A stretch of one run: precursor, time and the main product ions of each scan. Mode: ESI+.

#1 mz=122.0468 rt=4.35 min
High, >20%: 62.9229 89.0509 64.9208 77.0312 73.0214 70.0583
Mid, 5-20%: 91.0456 67.0475 81.0623 87.0353 79.0472 69.0631 80.0459 93.0596 107.0747 65.0319 95.0762 71.0421 73.0576 83.0779 119.0739 102.0575 88.0672 71.0781 109.0903 106.0558 83.0412 105.0594

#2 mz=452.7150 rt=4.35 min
High, >20%: 62.9285 89.0592 64.9269 87.0432 70.0646 77.0386 133.0856 91.0539 73.0275 67.0534
Mid, 5-20%: 79.0536 93.0688 81.0699 69.0694 95.0850 80.0539 71.0487 83.0843 65.0386 107.0857 88.0757 99.0437 135.1154 105.0688 121.1012 73.0641 90.9758 159.0652

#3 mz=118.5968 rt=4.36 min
High, >20%: 62.9287 89.0595 64.9267 70.0640 73.0277 77.0381 67.0541
Mid, 5-20%: 91.0534 87.0432 79.0537 107.0847 81.0692 69.0695 93.0697 95.0862 71.0482 105.0682 65.0388 88.0756 73.0633 99.0440 80.0546 97.0641 90.9772 71.0849 83.0852 109.1008 107.0488

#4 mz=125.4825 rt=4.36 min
High, >20%: 62.9286 89.0591 64.9270 87.0433 77.0377 70.0647 73.0281 67.0534
Mid, 5-20%: 107.0845 91.0532 79.0542 71.0484 80.0521 69.0687 95.0850 81.0692 93.0692 105.0689 65.0379 73.0644 83.0846 106.0649 123.0798 88.0749 99.0445 90.9757 107.0495 119.0844

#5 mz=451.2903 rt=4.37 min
High, >20%: 62.9287 89.0589 64.9271 77.0384 87.0434 91.0533 79.0536 73.0279 67.0536 70.0650 133.0851
Mid, 5-20%: 69.0693 71.0487 81.0692 107.0837 95.0843 65.0380 73.0644 159.0655 90.9749 88.0748 93.0688 105.0691 135.1150 80.0520 83.0477 83.0858 123.0799

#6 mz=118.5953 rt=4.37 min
High, >20%: 62.9287 89.0593 64.9265 77.0384 67.0535 91.0533 73.0277 70.0644 87.0434
Mid, 5-20%: 79.0538 95.0843 107.0848 81.0699 80.0528 69.0687 71.0481 73.0641 93.0688 88.0758 105.0687 115.0535 109.1009 90.9761 65.0375 94.0643 97.0645 83.0483 102.0694

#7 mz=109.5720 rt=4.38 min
High, >20%: 62.9284 89.0591 64.9267 77.0382 91.0534 67.0537 70.0649
Mid, 5-20%: 79.0536 69.0692 87.0435 81.0692 73.0280 107.0842 95.0851 65.0374 83.0486 80.0530 71.0484 83.0848 73.0640 93.0689 88.0749 97.0639 60.0798 105.0684 90.9762 99.0426 71.0850

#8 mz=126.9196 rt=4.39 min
High, >20%: 62.9287 89.0595 64.9266 77.0379 87.0433 70.0652 91.0537 73.0282
Mid, 5-20%: 67.0540 79.0538 81.0695 69.0696 105.0694 71.0486 93.0694 95.0849 107.0840 80.0541 90.9754 83.0853 124.0812 115.0537 73.0640 88.0745 123.0797 97.0646 65.0384 109.0657

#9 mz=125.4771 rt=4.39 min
High, >20%: 62.9286 89.0590 64.9267 70.0646 73.0278 77.0386 67.0536 87.0435
Mid, 5-20%: 91.0529 81.0691 79.0539 69.0690 71.0485 93.0693 95.0851 80.0534 99.0439 121.1003 105.0682 65.0387 71.0837 94.0651 73.0641 119.0846 83.0843 83.0490 102.0666 88.0752

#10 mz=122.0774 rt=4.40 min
High, >20%: 62.9284 89.0590 64.9266 87.0433 70.0646 73.0281
Mid, 5-20%: 67.0539 79.0535 81.0690 91.0531 77.0381 69.0690 95.0853 93.0689 90.9760 80.0535 71.0481 65.0378 107.0853 105.0690 109.1006 83.0850 73.0648 83.0484 119.0839 95.0503 102.0677 115.0538

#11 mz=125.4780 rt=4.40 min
High, >20%: 62.9287 89.0592 64.9266 77.0383 73.0280 87.0437 67.0535 70.0652 79.0542 91.0539 81.0693 80.0537
Mid, 5-20%: 105.0686 95.0845 71.0488 93.0686 102.0659 69.0690 119.0845 107.0846 115.0534 73.0640 109.1005 83.0848 93.0559 123.0803 101.0600 71.0855

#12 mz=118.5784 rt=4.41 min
High, >20%: 62.9285 89.0590 64.9265 77.0382 87.0432 73.0281 91.0539
Mid, 5-20%: 70.0652 67.0542 79.0538 81.0693 71.0486 65.0384 73.0634 94.0647 80.0523 69.0695 105.0688 107.0841 93.0694 90.9755 95.0847 109.1008 102.0665 71.0853 83.0850 83.0482 97.0640

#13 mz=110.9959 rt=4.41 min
High, >20%: 62.9284 89.0592 64.9265 77.0382 87.0437 70.0645
Mid, 5-20%: 73.0281 81.0691 91.0533 69.0692 95.0840 67.0533 79.0535 80.0537 107.0842 93.0683 109.1005 71.0486 105.0689 99.0434 65.0384 97.0645 88.0746 93.0557 101.0603 90.9754 83.0483 106.0643

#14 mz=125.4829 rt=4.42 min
High, >20%: 62.9224 89.0509 64.9203 77.0307 73.0208 91.0449 67.0470
Mid, 5-20%: 70.0580 69.0629 87.0353 79.0463 81.0618 80.0448 65.0317 90.9668 107.0745 71.0422 95.0748 93.0604 73.0570 83.0402 105.0576 113.0475 99.0336 88.0669 119.0730 84.0714 83.0764

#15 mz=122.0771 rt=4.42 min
High, >20%: 62.9286 89.0594 64.9267 77.0379 67.0535 81.0696 70.0644 73.0283 79.0540 87.0435
Mid, 5-20%: 69.0694 91.0539 65.0382 107.0844 95.0848 105.0688 80.0522 73.0637 93.0688 83.0490 71.0495 90.9767 113.0591 99.0438 97.0653 88.0752 119.0842 115.0529

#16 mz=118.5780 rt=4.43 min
High, >20%: 62.9285 89.0590 64.9269 77.0379 73.0279 91.0534 87.0433 70.0648 81.0692
Mid, 5-20%: 69.0696 67.0542 80.0532 79.0536 93.0688 95.0847 73.0648 71.0494 109.0651 88.0746 71.0853 102.0667 90.9751 105.0692 115.0521 97.0639 83.0857 113.0591 107.0836

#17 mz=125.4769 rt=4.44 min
High, >20%: 62.9285 89.0590 64.9266 87.0436 67.0539 70.0648 77.0382 79.0539
Mid, 5-20%: 91.0539 73.0276 69.0686 81.0692 71.0489 95.0849 80.0528 93.0697 88.0753 102.0673 65.0383 109.0994 73.0644 105.0687 71.0857 107.0844 119.0858 113.0598 90.9757 72.9371

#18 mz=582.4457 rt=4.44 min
High, >20%: 62.9286 89.0591 64.9265 77.0385 67.0539 69.0699 73.0286 87.0431 133.0854 79.0539 70.0646 91.0537
Mid, 5-20%: 81.0698 71.0487 93.0692 95.0844 123.0807 88.0751 105.0689 73.0642 65.0375 80.0523 102.0663 135.1156 97.0638 119.0847 107.0848 115.0524

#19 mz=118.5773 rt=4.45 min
High, >20%: 62.9286 89.0590 64.9268 77.0381 79.0534 70.0650 73.0276 67.0537 87.0439
Mid, 5-20%: 91.0537 71.0485 81.0690 69.0698 93.0691 80.0545 90.9770 65.0381 109.1005 95.0848 71.0853 107.0841 105.0678 88.0749 72.9354 102.0669 68.0494 99.0431 83.0851

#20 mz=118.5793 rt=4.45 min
High, >20%: 62.9286 89.0591 64.9269 77.0381 87.0436 70.0645 67.0541
Mid, 5-20%: 79.0538 91.0532 81.0690 73.0276 93.0688 95.0846 65.0380 71.0489 73.0643 69.0701 90.9754 105.0688 80.0524 88.0756 107.0836 113.0585 102.0666 97.0648 101.0587 60.0444 109.0994

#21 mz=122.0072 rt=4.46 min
High, >20%: 62.9285 89.0594 64.9268 87.0435 70.0647 73.0282 81.0688 67.0536
Mid, 5-20%: 91.0532 77.0386 79.0535 93.0689 69.0695 90.9762 107.0846 80.0504 95.0852 71.0488 83.0488 83.0856 71.0847 73.0644 65.0377 105.0686 102.0667 109.1001 108.0804 88.0745

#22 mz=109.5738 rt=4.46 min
High, >20%: 62.9287 89.0592 64.9268 70.0650 77.0380
Mid, 5-20%: 91.0534 79.0531 81.0700 67.0536 87.0433 73.0281 93.0690 69.0691 95.0842 80.0542 99.0431 71.0494 97.0642 65.0379 83.0842 107.0855 83.0498 90.9770 73.0644 101.0593 105.0683 71.0845 94.0649

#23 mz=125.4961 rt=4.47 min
High, >20%: 62.9286 89.0593 64.9265 91.0538 77.0383 87.0439
Mid, 5-20%: 67.0538 81.0697 79.0532 70.0649 69.0695 73.0283 80.0522 71.0487 90.9749 107.0844 65.0380 95.0847 93.0693 71.0851 105.0688 123.0800 102.0672 97.0641 115.0532 83.0500 94.0653 60.0801

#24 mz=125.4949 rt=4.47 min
High, >20%: 62.9286 89.0593 64.9268 87.0438 77.0385 91.0538
Mid, 5-20%: 67.0539 79.0541 73.0282 70.0650 81.0693 69.0696 95.0852 71.0490 93.0685 88.0748 73.0645 105.0688 65.0377 90.9765 119.0842 107.0836 80.0525 121.0985 113.0576 83.0845 97.0650 102.0673

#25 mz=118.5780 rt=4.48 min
High, >20%: 62.9287 89.0592 64.9268 77.0383 91.0538 87.0442
Mid, 5-20%: 70.0648 67.0536 79.0536 73.0275 81.0689 80.0529 69.0689 93.0692 73.0644 83.0847 71.0484 65.0383 95.0850 107.0845 105.0690 90.9758 71.0853 99.0434 97.0637 115.0526 106.0643
Low, <5%: 94.0667

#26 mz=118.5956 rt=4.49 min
High, >20%: 62.9286 89.0589 64.9265 77.0377 81.0695 87.0436 91.0538 73.0281 79.0540 67.0535 70.0645
Mid, 5-20%: 69.0692 93.0688 65.0382 95.0845 80.0526 105.0689 71.0487 107.0852 83.0846 90.9756 88.0745 73.0644 107.0484 109.0995 71.0852 94.0645 99.0439

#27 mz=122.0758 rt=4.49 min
High, >20%: 62.9284 89.0591 64.9269 77.0379 87.0432 73.0277 91.0540 67.0533 69.0700
Mid, 5-20%: 70.0651 93.0688 81.0698 79.0537 80.0531 73.0635 65.0381 105.0695 71.0488 83.0498 83.0855 95.0842 90.9755 102.0668 88.0749 71.0856 107.0847 115.0523 85.0629

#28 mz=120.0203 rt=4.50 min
High, >20%: 62.9286 89.0592 64.9269 77.0380 70.0647 87.0435 67.0536 73.0282 79.0535 81.0698
Mid, 5-20%: 91.0540 65.0384 93.0696 95.0850 69.0698 105.0689 71.0483 107.0846 71.0850 83.0845 113.0585 90.9757 73.0646 80.0514 83.0486 97.0644 88.0753 68.0494

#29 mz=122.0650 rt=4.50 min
High, >20%: 62.9223 89.0503 64.9207 73.0206 87.0346 67.0471 91.0448 77.0299 70.0579
Mid, 5-20%: 81.0614 69.0629 95.0752 79.0454 80.0438 97.0543 93.0612 65.0318 71.0419 88.0666 102.0560 105.0582 85.0569 82.0602 107.0740 83.0768 115.0399 109.0889 90.9660

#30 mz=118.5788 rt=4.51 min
High, >20%: 62.9284 89.0593 64.9266 70.0648 77.0378 67.0535 91.0539 81.0695 73.0285
Mid, 5-20%: 79.0539 69.0691 87.0432 71.0488 95.0845 93.0679 80.0532 102.0661 73.0638 107.0847 90.9763 65.0378 109.1008 83.0847 94.0645 105.0691 97.0644 83.0491 107.0488

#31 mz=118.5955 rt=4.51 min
High, >20%: 62.9287 89.0592 64.9266 77.0383 73.0279 87.0439 67.0538
Mid, 5-20%: 71.0486 70.0645 81.0696 79.0538 91.0531 93.0692 65.0378 69.0697 95.0839 83.0474 105.0691 80.0547 71.0852 88.0749 102.0678 60.0804 107.0845 90.9762 69.0331 101.0590 97.0639

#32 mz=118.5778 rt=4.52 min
High, >20%: 62.9286 89.0592 64.9268 77.0383 67.0535 70.0646 73.0282 91.0539 87.0428
Mid, 5-20%: 81.0688 95.0849 69.0699 80.0532 79.0534 93.0685 107.0839 88.0743 65.0381 105.0688 71.0495 99.0426 71.0848 73.0640 83.0858 90.9762 83.0477 107.0472 111.0427

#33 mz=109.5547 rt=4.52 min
High, >20%: 62.9287 89.0589 64.9267 77.0381 67.0539 87.0432 70.0648 91.0538 73.0277 81.0691
Mid, 5-20%: 79.0533 105.0689 69.0690 90.9756 93.0682 71.0486 80.0546 65.0380 83.0499 107.0837 95.0848 99.0430 88.0752 71.0850 73.0643 106.0635 83.0843 95.0479

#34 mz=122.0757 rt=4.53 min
High, >20%: 62.9286 89.0590 64.9269 87.0437 77.0377 73.0277 67.0532 91.0535 70.0648 79.0536
Mid, 5-20%: 81.0698 69.0686 107.0839 80.0528 95.0850 83.0847 93.0695 65.0383 99.0436 71.0490 88.0748 105.0695 73.0635 109.1005 102.0657 94.0646 113.0584 106.0661

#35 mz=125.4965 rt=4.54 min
High, >20%: 62.9286 89.0593 64.9265 77.0380 67.0529 73.0282 70.0649 87.0434 69.0694
Mid, 5-20%: 95.0851 81.0687 91.0539 71.0486 79.0541 80.0532 119.0847 93.0689 105.0692 109.1014 65.0378 121.0994 94.0648 113.0584 123.0795 90.9763 88.0751 73.0644 71.0845

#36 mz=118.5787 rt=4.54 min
High, >20%: 62.9287 89.0592 64.9269 77.0381 70.0651 67.0542 91.0538 87.0435 73.0288
Mid, 5-20%: 81.0691 95.0840 79.0538 69.0698 71.0485 65.0379 93.0691 105.0697 107.0839 71.0851 80.0529 99.0428 102.0673 88.0751 115.0384 83.0846 60.0805 115.0513 109.1004

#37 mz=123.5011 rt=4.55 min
High, >20%: 62.9286 89.0594 64.9267 67.0534 70.0646 77.0382 87.0432 73.0279 79.0535
Mid, 5-20%: 81.0698 91.0536 69.0702 93.0692 95.0855 71.0485 105.0689 99.0433 80.0520 73.0637 65.0377 90.9759 83.0857 109.0999 88.0756 107.0835 115.0525 71.0852 119.0845

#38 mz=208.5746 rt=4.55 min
High, >20%: 62.9224 89.0507 64.9204 77.0301 67.0468 91.0445 70.0582 87.0349 81.0610
Mid, 5-20%: 73.0204 133.0715 95.0752 69.0632 80.0459 79.0456 119.0726 71.0417 93.0589 105.0588 107.0740 90.9676 159.0500 123.0673 97.0546 71.0769 83.0767 65.0309 146.0787

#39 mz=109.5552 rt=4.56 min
High, >20%: 62.9286 89.0592 64.9268 70.0646 77.0385 67.0533 87.0433
Mid, 5-20%: 73.0281 69.0697 79.0538 91.0539 95.0852 81.0690 93.0692 105.0687 65.0376 71.0484 107.0846 80.0518 90.9760 71.0854 97.0642 88.0747 60.0806 73.0651 83.0485 83.0860 84.0803

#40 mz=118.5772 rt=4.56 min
High, >20%: 62.9282 89.0589 64.9268 70.0643 67.0539 87.0431 77.0380 81.0695 73.0278
Mid, 5-20%: 79.0533 93.0693 91.0539 71.0487 69.0689 95.0841 73.0643 71.0850 90.9759 80.0534 105.0697 107.0841 65.0382 117.0686 60.0435 83.0484 102.0672 88.0747 83.0848

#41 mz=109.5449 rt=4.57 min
High, >20%: 62.9226 89.0507 64.9206 67.0471 77.0306 87.0353 73.0211 70.0587 81.0617
Mid, 5-20%: 91.0443 69.0625 95.0760 79.0454 93.0599 71.0419 105.0584 90.9673 65.0322 80.0451 71.0781 107.0753 83.0778 72.9297 83.0411 93.0465 85.0571 82.0553 97.0553

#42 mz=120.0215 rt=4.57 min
High, >20%: 62.9286 89.0592 64.9268 67.0538 77.0382 70.0648 87.0435 91.0535 81.0692 79.0536
Mid, 5-20%: 95.0849 69.0693 73.0276 73.0643 80.0534 105.0689 93.0686 107.0845 102.0669 88.0751 71.0491 69.0326 65.0378 83.0485 109.1006 83.0845 90.9753 115.0376

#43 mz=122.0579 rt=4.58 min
High, >20%: 62.9285 89.0592 64.9272 67.0534 77.0381 87.0435 70.0648 91.0535 81.0691 79.0539
Mid, 5-20%: 80.0530 73.0277 95.0842 69.0694 65.0383 71.0485 119.0843 71.0839 93.0686 105.0690 73.0643 88.0750 83.0850 83.0489 60.0808 90.9754 107.0833 94.0648

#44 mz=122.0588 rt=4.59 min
High, >20%: 62.9284 89.0592 64.9266 91.0533 70.0647 67.0533 77.0379 87.0435 81.0692 73.0279 79.0536
Mid, 5-20%: 69.0694 71.0482 80.0534 105.0684 95.0846 107.0848 93.0689 88.0755 65.0382 71.0846 119.0847 115.0532 90.9756 83.0490 102.0662 106.0654 99.0436

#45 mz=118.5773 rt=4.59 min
High, >20%: 62.9286 89.0593 64.9267 77.0381 79.0534 67.0543 87.0436 70.0650 95.0847
Mid, 5-20%: 81.0694 91.0534 73.0279 69.0694 93.0694 105.0693 71.0486 80.0542 90.9756 113.0592 71.0852 65.0380 109.1007 102.0668 73.0639 107.0845 97.0647 115.0548 99.0441

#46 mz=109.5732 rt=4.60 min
High, >20%: 62.9286 89.0592 64.9265 91.0539 87.0435 67.0541 77.0385 73.0283 70.0646 81.0692 95.0846
Mid, 5-20%: 79.0533 69.0691 71.0494 80.0531 71.0851 65.0374 93.0684 107.0849 105.0694 73.0644 102.0664 90.9751 83.0486 83.0847 60.0808 72.9372 88.0757

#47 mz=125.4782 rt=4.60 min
High, >20%: 62.9287 89.0591 64.9268 77.0379 87.0435 67.0539 69.0697 79.0537 81.0694
Mid, 5-20%: 70.0652 73.0275 95.0845 80.0528 91.0540 93.0687 73.0643 105.0681 71.0844 71.0477 65.0377 88.0751 107.0850 99.0444 123.0804 97.0638 90.9762 101.0587 115.0534

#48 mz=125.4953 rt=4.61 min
High, >20%: 62.9284 89.0590 64.9268 67.0536 77.0378 87.0440 70.0648 79.0538
Mid, 5-20%: 91.0537 69.0698 73.0277 95.0849 81.0690 80.0533 73.0641 71.0853 65.0381 93.0691 88.0746 83.0849 71.0491 105.0690 90.9757 109.1014 97.0644 107.0845 121.1000 119.0834

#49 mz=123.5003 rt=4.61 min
High, >20%: 62.9285 89.0592 64.9270 77.0383 87.0434 67.0537 79.0537 91.0534
Mid, 5-20%: 70.0647 81.0692 73.0286 83.0850 93.0693 71.0492 95.0848 88.0751 105.0689 80.0532 69.0691 83.0482 90.9748 119.0845 107.0829 73.0641 71.0847 109.0992 121.1015 72.0802

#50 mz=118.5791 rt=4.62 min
High, >20%: 62.9285 89.0593 64.9267 77.0380 70.0646 67.0533 81.0693 87.0438 91.0539
Mid, 5-20%: 79.0534 73.0281 65.0383 69.0696 71.0855 71.0477 83.0844 80.0544 93.0683 95.0850 73.0646 115.0526 88.0755 107.0844 90.9760 109.0661 97.0647 83.0489 102.0663

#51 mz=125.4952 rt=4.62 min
High, >20%: 62.9286 89.0590 64.9266 77.0378 91.0537 87.0440 70.0651 73.0279 67.0536 81.0690 79.0533
Mid, 5-20%: 71.0489 90.9752 69.0696 93.0691 107.0839 80.0549 123.0800 95.0852 102.0680 94.0638 99.0436 71.0840 109.0995 119.0851 88.0761 105.0691 115.0542

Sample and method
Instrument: 6540 Q-TOF LC/MS
Preparation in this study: Purified toxin standards analysed by reverse-phase LC-MS/MS on an Agilent 6540 Q-TOF.
Material: azaspiracid AZA-6
Run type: standard
Title: MetaboLights MTBLS599 - GNPS Marine toxins spectral database for dereplication purpose
